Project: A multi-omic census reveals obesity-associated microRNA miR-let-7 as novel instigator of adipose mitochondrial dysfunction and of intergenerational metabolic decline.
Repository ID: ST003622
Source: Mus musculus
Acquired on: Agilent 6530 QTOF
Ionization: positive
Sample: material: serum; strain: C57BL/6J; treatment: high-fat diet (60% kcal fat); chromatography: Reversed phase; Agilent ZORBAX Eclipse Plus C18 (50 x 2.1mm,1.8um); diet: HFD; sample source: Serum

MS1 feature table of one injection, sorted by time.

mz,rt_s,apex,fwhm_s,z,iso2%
248.883,52,3.6e3,2,-,-
272.944,53,2.5e3,2,-,-
980.764,53,4.1e3,1,-,-
974.806,53,3.4e3,2,-,-
1048.755,53,3.0e3,1,-,-
792.782,53,2.0e3,1,-,-
724.799,53,1.8e3,1,-,-
656.812,53,1.7e3,2,-,-
476.907,53,1.0e3,1,-,-
680.868,53,9.9e2,1,-,-
106.951,53,4.0e3,2,-,-
310.915,53,3.4e3,2,-,-
122.925,53,1.6e3,2,-,-
531.013,53,1.4e3,2,-,-
258.901,53,1.3e3,1,-,-
254.900,54,1.3e3,1,-,-
410.857,54,4.3e3,1,-,-
354.896,54,3.3e3,1,-,-
286.907,54,1.3e3,1,-,-
400.827,54,3.4e3,2,-,-
274.882,54,3.3e3,2,-,-
344.868,54,2.6e3,2,-,-
148.934,54,2.6e3,2,-,-
596.754,54,2.3e3,1,-,-
276.878,54,1.9e3,3,-,-
528.771,54,1.8e3,2,-,-
536.803,54,1.8e3,2,-,-
468.813,54,1.7e3,2,-,-
264.853,54,3.0e3,2,-,-
392.797,54,2.7e3,2,-,-
332.840,54,2.5e3,2,-,-
266.850,54,2.5e3,3,-,-
460.782,54,1.8e3,3,-,-
458.787,54,1.5e3,2,-,-
518.743,54,1.4e3,2,-,-
586.729,54,1.3e3,2,-,-
322.811,54,1.2e3,2,-,-
584.730,54,1.1e3,2,-,-
350.815,54,1.0e3,3,-,-
520.740,54,8.4e2,2,-,-
704.643,54,8.3e2,2,-,-
279.129,54,8.3e2,2,-,-
152.068,55,2.5e3,2,-,-
450.754,55,1.9e3,2,-,-
382.767,55,1.6e3,1,-,-
235.057,55,1.4e3,2,-,-
576.698,55,1.3e3,2,-,-
452.752,55,1.3e3,2,-,-
516.747,55,1.2e3,2,-,-
384.763,55,1.1e3,1,-,-
578.697,55,1.1e3,2,-,-
634.655,55,9.7e2,2,-,-
326.806,55,7.9e2,2,-,-
448.758,55,1.2e3,2,-,-
508.712,55,9.7e2,2,-,-
510.706,55,8.7e2,2,-,-
574.697,55,8.2e2,2,-,-
268.850,55,7.9e2,2,-,-
210.887,55,7.9e2,3,-,-
566.673,55,7.8e2,2,-,-
646.687,55,7.3e2,2,-,-
189.160,55,3.4e3,2,-,-
348.079,55,1.9e3,2,-,-
334.836,55,1.6e3,3,-,-
442.719,55,8.3e2,2,-,-
524.691,55,7.4e2,2,-,-
112.896,56,1.7e3,4,-,-
394.791,56,8.8e2,2,-,-
213.075,56,1.2e3,2,-,-
134.020,56,1.4e3,1,-,-
185.959,56,1.0e3,3,-,-
221.027,57,4.3e3,3,-,-
256.821,57,3.4e3,10,-,-
169.986,57,3.1e3,4,-,-
138.906,57,3.0e3,4,-,-
254.824,57,2.7e3,9,-,-
151.047,57,2.7e3,2,-,-
98.919,57,2.6e3,4,-,-
258.820,57,1.8e3,4,-,-
140.904,57,1.7e3,5,-,-
374.733,57,1.7e3,3,-,-
510.815,57,1.1e3,2,-,-
306.964,57,1.0e3,2,-,-
782.443,57,7.9e2,7,-,-
198.862,57,4.1e3,9,-,-
220.034,57,2.9e3,3,-,-
376.928,57,2.8e3,9,-,-
496.838,57,2.2e3,7,-,-
492.846,57,2.1e3,9,-,-
152.032,57,2.0e3,2,-,-
314.779,57,1.6e3,9,-,-
88.076,57,1.3e3,2,-,-
370.740,57,1.2e3,2,-,-
316.779,57,1.2e3,9,-,-
285.905,57,1.1e3,3,-,-
214.839,57,1.1e3,2,-,-
178.060,57,1.0e3,3,-,-
330.753,57,9.9e2,3,-,-
844.591,57,9.0e2,2,-,-
506.624,57,9.0e2,6,-,-
